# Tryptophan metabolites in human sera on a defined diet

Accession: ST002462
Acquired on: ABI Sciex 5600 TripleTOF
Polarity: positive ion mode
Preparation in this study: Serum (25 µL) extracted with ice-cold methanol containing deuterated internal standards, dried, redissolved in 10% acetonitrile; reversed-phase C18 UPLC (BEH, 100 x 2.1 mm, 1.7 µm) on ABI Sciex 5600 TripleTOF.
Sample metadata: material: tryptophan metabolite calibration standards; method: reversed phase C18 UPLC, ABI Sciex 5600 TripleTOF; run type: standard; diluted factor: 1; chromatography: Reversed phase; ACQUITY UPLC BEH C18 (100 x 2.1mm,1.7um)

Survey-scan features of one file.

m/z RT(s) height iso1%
413.319 490 2.5e2 -
273.201 490 2.4e2 -
241.132 490 2.3e2 -
194.140 490 2.2e2 -
271.297 490 2.1e2 -
137.076 490 2.1e2 -
155.019 490 2.0e2 -
290.895 490 1.9e2 -
132.976 490 1.9e2 -
183.098 490 1.7e2 -
336.169 490 1.7e2 -
151.937 490 1.5e2 -
367.348 490 1.4e2 -
175.058 490 1.4e2 -
158.134 490 1.4e2 -
230.917 490 1.3e2 -
102.022 490 9.8e1 -
351.351 490 9.7e1 -
207.972 490 7.5e1 -
70.997 492 2.1e2 -
59.053 492 1.5e2 -
68.998 492 1.2e2 -
90.954 495 2.5e2 -
196.908 495 2.4e2 -
261.163 495 2.3e2 -
209.967 495 2.2e2 -
253.209 495 2.1e2 -
241.914 495 2.1e2 -
234.118 495 2.1e2 -
113.118 495 1.9e2 -
143.095 495 1.9e2 -
130.099 495 1.8e2 -
237.897 495 1.8e2 -
109.074 495 1.8e2 -
131.963 495 1.8e2 -
144.997 495 1.7e2 -
109.111 495 1.7e2 -
163.093 495 1.6e2 -
186.241 495 1.6e2 -
215.915 495 1.6e2 -
221.178 495 1.5e2 -
218.892 495 1.5e2 -
195.123 495 1.5e2 -
206.049 495 1.4e2 -
201.911 495 1.4e2 -
195.969 495 1.4e2 -
189.145 495 1.3e2 -
251.159 495 1.3e2 -
237.139 495 1.2e2 -
179.089 495 1.2e2 -
158.019 495 1.2e2 -
105.042 495 1.2e2 -
88.082 495 1.1e2 -
86.948 495 9.5e1 -
245.127 495 8.4e1 -
160.114 495 8.1e1 -
156.120 495 8.0e1 -
122.073 495 7.1e1 -
138.107 495 6.3e1 -
143.048 497 1.0e2 -
137.110 497 9.5e1 -
172.880 497 6.6e1 -
140.002 499 2.4e2 -
119.968 499 2.3e2 -
279.190 499 2.1e2 -
219.924 499 1.9e2 -
176.991 499 1.8e2 -
140.976 499 1.7e2 -
313.070 499 1.7e2 -
214.922 499 1.6e2 -
121.113 499 1.5e2 -
178.141 499 1.5e2 -
327.120 499 1.4e2 -
165.083 499 1.4e2 -
355.116 499 1.3e2 -
100.084 499 1.3e2 -
119.098 499 1.3e2 -
118.949 499 1.3e2 -
185.113 499 1.3e2 -
116.938 499 1.3e2 -
172.152 499 1.2e2 -
95.057 499 1.2e2 -
123.128 499 1.1e2 -
132.000 499 1.1e2 -
141.107 499 1.1e2 -
96.053 499 1.0e2 -
188.079 499 9.8e1 -
156.903 499 9.5e1 -
105.079 499 8.2e1 -
131.942 499 8.2e1 -
91.018 499 8.1e1 -
155.989 499 7.8e1 -
67.033 501 9.4e1 -
251.153 501 9.4e1 -
101.068 501 8.2e1 -
69.939 501 4.7e1 -
138.069 504 1.7e2 -
127.052 504 1.6e2 -
227.227 504 1.4e2 -
172.115 504 1.3e2 -
163.958 504 1.3e2 -
220.205 504 1.2e2 -
94.073 504 1.2e2 -
168.087 504 1.1e2 -
163.129 504 1.1e2 -
147.966 504 8.2e1 -
98.068 504 7.8e1 -
138.140 504 6.6e1 -
88.119 504 5.8e1 -
87.051 504 4.6e1 -
82.020 506 6.8e1 -
87.932 506 6.1e1 -
110.070 508 1.7e2 -
239.265 508 1.7e2 -
96.671 508 1.7e2 -
193.105 508 1.6e2 -
305.196 508 1.5e2 -
177.074 508 1.5e2 -
133.943 508 1.5e2 -
221.139 508 1.4e2 -
125.108 508 1.3e2 -
167.124 508 1.3e2 -
100.120 508 9.9e1 -
229.170 508 9.7e1 -
154.104 508 8.0e1 -
193.939 508 7.5e1 -
165.109 508 7.3e1 -
148.109 508 6.9e1 -
225.283 508 6.4e1 -
158.482 508 6.1e1 -
135.959 511 1.9e2 -
215.151 511 1.8e2 -
189.982 511 1.7e2 -
132.975 511 1.3e2 -
100.941 511 1.3e2 -
197.113 511 1.1e2 -
215.996 511 9.8e1 -
223.932 511 8.4e1 -
81.076 511 7.4e1 -
137.978 511 7.3e1 -
253.937 511 6.8e1 -
275.924 513 2.5e2 -
245.914 513 2.3e2 -
145.063 513 2.2e2 -
358.247 513 2.1e2 -
413.318 513 2.0e2 -
118.974 513 2.0e2 -
91.062 513 1.9e2 -
246.891 513 1.9e2 -
84.051 513 1.9e2 -
212.906 513 1.8e2 -
191.957 513 1.8e2 -
157.101 513 1.8e2 -
146.945 513 1.8e2 -
174.096 513 1.7e2 -
199.120 513 1.7e2 -
131.131 513 1.6e2 -
171.096 513 1.6e2 -
218.954 513 1.5e2 -
270.310 513 1.4e2 -
186.006 513 1.4e2 -
224.095 513 1.3e2 -
135.129 513 1.3e2 -
247.921 513 1.2e2 -
223.130 513 1.2e2 -
144.080 513 1.2e2 -
295.186 513 1.2e2 -
135.940 513 1.2e2 -
229.242 513 1.1e2 -
200.095 513 9.3e1 -
217.184 513 9.0e1 -
349.226 513 9.0e1 -
111.090 513 8.8e1 -
267.018 513 8.6e1 -
132.016 513 8.5e1 -
242.284 513 8.2e1 -
129.967 513 7.0e1 -
132.115 513 6.1e1 -
85.001 515 1.3e2 -
56.015 515 7.6e1 -
217.030 515 7.1e1 -
161.114 515 6.7e1 -
77.946 515 5.0e1 -
234.889 515 4.8e1 -
180.999 515 4.3e1 -
111.972 518 2.4e2 -
193.144 518 2.0e2 -
84.952 518 1.6e2 -
185.006 518 1.5e2 -
201.031 518 1.4e2 -
121.039 518 1.3e2 -
144.010 518 1.2e2 -
166.107 518 1.1e2 -
135.094 518 9.8e1 -
238.144 518 8.8e1 -
108.054 518 6.9e1 -
237.939 520 7.2e1 -
279.153 522 1.0e2 -
95.961 522 8.4e1 -
120.091 527 7.7e1 -
225.983 531 1.6e2 -
181.951 531 1.3e2 -
358.247 534 1.2e2 -
169.105 534 1.1e2 -
278.945 534 7.7e1 -
143.049 534 6.9e1 -
269.208 534 6.8e1 -
253.937 534 6.3e1 -
235.127 534 6.1e1 -
210.962 534 5.8e1 -
218.048 534 5.2e1 -
311.188 536 2.3e2 -
260.919 536 1.7e2 -
230.916 536 1.5e2 -
196.935 536 1.2e2 -
211.130 536 1.2e2 -
393.346 536 1.2e2 -
195.140 536 1.2e2 -
224.096 536 1.0e2 -
144.011 536 9.9e1 -
371.362 536 9.5e1 -
293.172 536 8.5e1 -
187.976 536 7.9e1 -
150.042 536 7.3e1 -
121.076 536 6.6e1 -
244.914 536 5.0e1 -
268.134 541 1.8e2 -
160.982 541 1.6e2 -
197.140 541 1.4e2 -
225.136 541 1.3e2 -
207.122 541 1.3e2 -
137.109 541 1.2e2 -
104.079 541 1.2e2 -
186.243 541 1.1e2 -
209.138 541 1.1e2 -
141.997 541 9.9e1 -
355.154 541 9.4e1 -
119.100 541 8.0e1 -
147.059 541 7.6e1 -
164.163 541 7.2e1 -
79.061 541 7.1e1 -
225.114 541 7.0e1 -
128.080 541 6.8e1 -
195.969 541 6.5e1 -
145.049 541 5.6e1 -
72.086 543 5.6e1 -
279.128 545 2.3e2 -
129.080 545 2.1e2 -
199.116 545 1.8e2 -
235.160 545 1.7e2 -
235.196 545 1.7e2 -
136.127 545 1.7e2 -
104.018 545 1.7e2 -
193.937 545 1.6e2 -
118.949 545 1.5e2 -
234.118 545 1.4e2 -
187.079 545 1.3e2 -
155.987 545 1.2e2 -
129.967 545 1.2e2 -
137.075 545 1.2e2 -
305.198 545 1.2e2 -
188.076 545 1.2e2 -
181.141 545 1.2e2 -
179.126 545 1.1e2 -
255.262 545 1.1e2 -
209.101 545 1.0e2 -
133.113 545 8.3e1 -
115.087 545 7.7e1 -
201.908 545 6.4e1 -
265.896 545 6.2e1 -
123.093 547 1.6e2 -
237.138 547 1.3e2 -
179.123 547 1.1e2 -
134.085 547 8.4e1 -
182.102 547 7.1e1 -
212.119 547 6.2e1 -
149.074 547 6.0e1 -
108.054 547 5.9e1 -
156.906 547 5.0e1 -
175.058 547 4.8e1 -
155.098 550 2.3e2 -
139.089 550 1.9e2 -
241.133 550 1.4e2 -
223.162 550 1.2e2 -
183.124 550 1.1e2 -
177.074 550 1.0e2 -
151.937 550 1.0e2 -
99.052 550 9.3e1 -
86.067 550 9.2e1 -
122.071 550 8.5e1 -
163.957 550 8.5e1 -
165.146 550 8.5e1 -
154.102 550 8.2e1 -
87.931 550 5.7e1 -
104.966 552 8.0e1 -
158.133 552 4.8e1 -
225.985 554 1.6e2 -
120.095 554 1.5e2 -
195.140 554 1.5e2 -
127.984 554 1.2e2 -
143.949 554 1.1e2 -
163.130 554 9.9e1 -
140.988 554 9.2e1 -
215.915 554 6.4e1 -
217.183 554 6.2e1 -
95.057 554 5.2e1 -
138.993 557 2.5e2 -
59.053 557 1.3e2 -
218.954 557 1.2e2 -
221.143 557 7.9e1 -
230.917 557 5.7e1 -
148.991 557 5.5e1 -
80.003 557 4.0e1 -
90.953 559 2.4e2 -
144.997 559 2.1e2 -
182.982 559 2.1e2 -
275.922 559 1.9e2 -
403.144 559 1.7e2 -
153.107 559 1.7e2 -
183.097 559 1.5e2 -
165.083 559 1.5e2 -
125.107 559 1.4e2 -
301.184 559 1.4e2 -
311.185 559 1.2e2 -
141.082 559 1.1e2 -
355.113 559 8.9e1 -
153.071 559 8.4e1 -
215.996 559 6.8e1 -
218.047 559 6.7e1 -
110.971 561 2.4e2 -
99.960 561 1.8e2 -
85.002 561 1.4e2 -
199.119 561 1.2e2 -
61.011 561 1.2e2 -
79.005 561 1.2e2 -
68.999 561 1.2e2 -
127.973 561 1.1e2 -
155.097 561 9.8e1 -
115.101 561 9.5e1 -
139.976 561 9.4e1 -
274.119 561 8.1e1 -
81.076 561 7.1e1 -
178.142 561 6.3e1 -
88.083 561 5.5e1 -
56.945 561 4.3e1 -
171.119 566 1.8e2 -
74.065 566 6.7e1 -
109.074 568 2.4e2 -
155.019 568 2.4e2 -
241.915 568 2.4e2 -
252.133 568 2.2e2 -
341.138 568 2.2e2 -
290.892 568 2.0e2 -
102.963 568 2.0e2 -
151.130 568 1.9e2 -
108.970 568 1.8e2 -
121.114 568 1.7e2 -
101.067 568 1.6e2 -
123.129 568 1.3e2 -
111.053 568 1.2e2 -
201.096 568 1.1e2 -
197.103 568 1.1e2 -
164.161 568 1.0e2 -
215.151 573 1.6e2 -
225.939 573 9.9e1 -
137.078 573 8.7e1 -
207.122 573 7.7e1 -
276.941 573 7.6e1 -
131.943 573 6.8e1 -
193.106 575 8.8e1 -
192.968 575 5.7e1 -
138.994 577 2.2e2 -
275.925 577 1.7e2 -
191.958 577 1.2e2 -
187.084 577 1.2e2 -
197.936 577 1.2e2 -
237.175 577 1.1e2 -
120.092 577 1.1e2 -
144.010 577 1.0e2 -
144.971 577 9.2e1 -
172.116 577 8.7e1 -
133.041 577 8.4e1 -
170.100 577 8.0e1 -
171.169 577 6.9e1 -
259.920 577 6.4e1 -
127.088 577 5.5e1 -
187.945 577 5.3e1 -
184.981 577 5.3e1 -
217.886 580 2.0e2 -
302.178 580 1.4e2 -
128.085 580 1.0e2 -
295.187 580 9.5e1 -
151.092 580 8.1e1 -
180.087 580 7.0e1 -
140.979 580 6.6e1 -
116.938 580 5.6e1 -
214.921 582 9.3e1 -
211.123 582 8.3e1 -
215.114 582 7.6e1 -
138.142 582 7.0e1 -
